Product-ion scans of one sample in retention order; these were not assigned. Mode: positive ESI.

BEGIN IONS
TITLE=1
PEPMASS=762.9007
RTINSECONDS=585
117.096 100
175.137 88
233.179 48
447.295 67
467.311 51
505.337 53
563.377 54
621.419 58
679.461 54
737.504 58
END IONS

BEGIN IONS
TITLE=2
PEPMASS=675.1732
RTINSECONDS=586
117.095 100
133.091 53
175.137 82
389.253 56
447.294 67
505.336 50
563.378 49
672.777 48
673.110 66
673.447 56
END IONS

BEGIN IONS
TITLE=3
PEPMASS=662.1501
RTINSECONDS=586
87.050 41
117.096 100
133.090 42
157.127 52
175.137 66
233.179 38
389.251 49
447.294 44
505.334 42
563.375 45
END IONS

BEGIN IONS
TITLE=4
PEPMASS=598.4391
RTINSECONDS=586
117.095 80
175.136 59
361.221 46
389.253 100
447.294 96
477.306 56
505.336 93
535.348 51
563.377 77
593.389 53
END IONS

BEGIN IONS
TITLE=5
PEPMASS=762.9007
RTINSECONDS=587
117.095 100
175.138 78
233.179 56
447.294 63
467.312 47
505.336 58
563.375 51
621.420 48
679.462 50
737.504 60
END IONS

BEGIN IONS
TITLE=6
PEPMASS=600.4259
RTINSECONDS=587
117.095 81
313.201 48
389.253 92
419.262 67
447.294 100
453.294 61
477.304 45
505.336 65
563.376 62
593.388 51
END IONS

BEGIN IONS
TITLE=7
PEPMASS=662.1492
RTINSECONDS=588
115.081 44
117.096 100
133.090 45
175.137 73
233.179 40
389.252 53
447.295 78
505.335 54
563.377 51
621.419 39
END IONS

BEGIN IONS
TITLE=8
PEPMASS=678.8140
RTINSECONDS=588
117.096 100
133.090 52
157.127 48
175.137 70
389.252 79
447.292 88
505.336 75
563.379 75
621.421 74
653.410 49
END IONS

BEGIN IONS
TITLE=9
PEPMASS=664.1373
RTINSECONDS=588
99.086 44
117.095 100
175.137 62
389.254 78
432.274 37
447.296 85
461.295 49
505.336 61
563.378 50
621.421 48
END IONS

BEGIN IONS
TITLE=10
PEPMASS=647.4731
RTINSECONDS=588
99.086 44
115.080 51
117.095 100
157.128 44
175.136 79
233.177 49
389.254 56
447.295 65
505.335 50
621.422 44
END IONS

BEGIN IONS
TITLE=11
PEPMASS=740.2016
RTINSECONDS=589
99.085 41
115.080 41
117.096 100
133.090 49
157.126 50
175.137 89
177.117 30
233.178 37
737.155 31
737.496 43
END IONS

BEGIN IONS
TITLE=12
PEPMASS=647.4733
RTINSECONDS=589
99.085 42
117.096 100
133.090 37
157.127 40
175.137 67
389.255 45
447.294 66
505.335 45
621.421 36
623.399 35
END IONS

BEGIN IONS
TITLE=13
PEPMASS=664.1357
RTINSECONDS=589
99.085 41
117.096 97
175.137 55
389.252 84
403.251 46
447.295 100
461.294 47
505.336 82
563.376 65
621.419 63
END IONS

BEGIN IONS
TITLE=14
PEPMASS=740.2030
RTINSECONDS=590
99.085 37
115.080 40
117.096 100
133.091 46
157.127 48
175.137 63
233.177 44
736.489 43
736.822 39
737.158 33
END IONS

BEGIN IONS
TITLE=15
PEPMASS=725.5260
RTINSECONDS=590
87.050 35
99.086 44
115.079 47
117.095 100
133.091 60
157.126 39
175.137 91
233.180 45
722.147 47
722.487 40
END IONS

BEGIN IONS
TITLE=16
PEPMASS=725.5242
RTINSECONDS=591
87.050 30
99.085 41
115.080 43
117.095 100
133.090 46
157.127 41
175.137 64
233.179 36
722.143 41
722.481 38
END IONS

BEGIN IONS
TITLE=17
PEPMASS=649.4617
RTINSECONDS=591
117.096 85
175.137 63
389.253 100
410.257 44
439.284 45
447.293 95
468.302 46
505.335 70
563.377 65
621.418 61
END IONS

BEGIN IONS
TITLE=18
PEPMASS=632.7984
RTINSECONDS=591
87.050 45
99.086 53
117.096 95
175.137 89
389.253 77
405.246 49
447.294 100
505.336 76
563.377 60
621.422 53
END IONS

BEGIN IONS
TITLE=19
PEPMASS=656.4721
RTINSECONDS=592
117.095 100
133.090 47
157.127 56
175.137 91
233.176 44
389.255 62
447.295 73
505.337 71
563.380 59
621.420 55
END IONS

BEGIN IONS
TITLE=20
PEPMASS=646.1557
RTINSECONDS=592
117.096 85
175.136 64
389.254 77
447.295 100
505.335 64
563.376 67
621.419 57
623.400 44
643.424 78
643.760 82
END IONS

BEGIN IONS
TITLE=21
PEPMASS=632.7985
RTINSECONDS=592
117.096 100
175.138 75
389.254 91
405.248 49
447.294 99
463.291 52
505.335 93
521.333 41
563.378 61
621.418 61
END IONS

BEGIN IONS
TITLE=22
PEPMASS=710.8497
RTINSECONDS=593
87.050 35
99.085 50
115.080 35
117.096 100
133.090 46
157.126 47
175.137 98
233.178 45
707.470 53
707.802 50
END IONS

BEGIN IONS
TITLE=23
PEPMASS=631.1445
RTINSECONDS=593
117.096 96
175.137 76
233.179 44
389.253 80
405.250 43
447.295 100
463.289 45
505.337 76
563.378 60
621.421 51
END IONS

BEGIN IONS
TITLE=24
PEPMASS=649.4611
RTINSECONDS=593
117.096 80
175.137 67
389.252 96
391.233 60
439.280 50
447.293 100
449.276 47
505.337 83
563.377 61
621.418 70
END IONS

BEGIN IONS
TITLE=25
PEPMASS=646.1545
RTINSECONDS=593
117.096 46
175.136 36
389.252 37
447.293 55
505.334 45
563.376 35
621.419 35
643.426 86
643.760 100
644.093 65
END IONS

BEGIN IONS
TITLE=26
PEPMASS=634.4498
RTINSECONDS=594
117.096 64
175.137 48
389.253 69
405.247 40
446.288 37
447.295 100
463.289 40
505.336 64
563.379 64
621.419 60
END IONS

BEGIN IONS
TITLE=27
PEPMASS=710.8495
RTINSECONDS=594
99.085 40
117.096 100
133.090 38
157.126 42
175.136 58
447.291 47
505.330 42
563.371 39
707.473 49
707.807 38
END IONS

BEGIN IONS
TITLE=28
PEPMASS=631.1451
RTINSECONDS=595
117.096 81
157.127 41
175.137 70
389.254 91
447.294 100
505.335 79
521.331 43
563.376 58
579.372 42
621.420 66
END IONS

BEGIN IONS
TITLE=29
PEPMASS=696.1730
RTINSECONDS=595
99.085 41
115.079 34
117.096 100
157.125 45
175.138 89
177.118 34
233.177 51
447.295 37
505.335 40
621.419 34
END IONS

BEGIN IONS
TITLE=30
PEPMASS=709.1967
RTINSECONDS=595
117.096 100
157.126 48
175.137 78
389.250 43
447.293 58
505.334 40
621.419 51
706.800 78
707.136 98
707.470 77
END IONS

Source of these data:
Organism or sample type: Mus musculus
Acquired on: impact
This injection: material: feces; time: day 7 post-infection; method: LC-MS C18 positive ESI, maXis Impact; extract: 50% methanol; treatment: Trypanosoma cruzi infection (CL+Luc); latitude and longitude as deposited: 32.84 N, 117.26 W; infection phase: post; health: Chagas disease (infected)
Tags: Chagas, fecal, Trypanosoma cruzi
